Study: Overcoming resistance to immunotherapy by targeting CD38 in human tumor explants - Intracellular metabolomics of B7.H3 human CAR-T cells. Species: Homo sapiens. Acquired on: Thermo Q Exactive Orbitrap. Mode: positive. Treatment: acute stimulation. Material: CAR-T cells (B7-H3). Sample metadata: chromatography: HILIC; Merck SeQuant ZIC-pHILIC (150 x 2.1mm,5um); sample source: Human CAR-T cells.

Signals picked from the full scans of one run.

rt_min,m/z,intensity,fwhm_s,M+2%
2.18,360.120,3.0e5,20,-
2.18,166.050,2.9e5,20,-
2.20,302.196,3.1e6,5,-
2.20,197.129,3.0e6,10,-
2.20,269.113,2.3e6,12,-
2.20,333.156,1.9e6,12,-
2.20,340.176,1.6e6,7,-
2.20,180.102,1.6e6,8,-
2.20,256.176,1.6e6,5,-
2.20,322.104,1.6e6,15,-
2.20,278.114,1.6e6,45,-
2.20,299.149,1.3e6,7,-
2.20,260.134,1.2e6,7,-
2.20,216.124,1.0e6,9,-
2.20,338.099,9.4e5,6,-
2.20,223.140,9.2e5,6,-
2.20,260.103,8.3e5,16,-
2.20,181.097,8.0e5,10,-
2.20,304.129,7.3e5,12,-
2.20,198.149,7.0e5,5,-
2.20,261.087,6.8e5,9,-
2.20,238.082,6.5e5,8,-
2.20,528.181,5.9e5,5,-
2.20,304.093,5.7e5,13,-
2.20,268.093,5.5e5,19,-
2.20,226.071,5.2e5,16,-
2.20,204.087,5.0e5,12,-
2.20,289.130,5.0e5,19,-
2.20,330.156,4.9e5,16,-
2.20,308.124,4.9e5,31,-
2.20,327.138,4.7e5,12,-
2.20,269.077,4.6e5,5,-
2.20,375.130,4.6e5,17,-
2.20,240.098,4.5e5,8,-
2.20,270.085,4.2e5,12,-
2.20,253.155,4.1e5,10,-
2.20,195.114,3.7e5,19,-
2.20,377.146,3.6e5,14,-
2.20,351.130,3.6e5,5,-
2.20,198.113,3.5e5,28,-
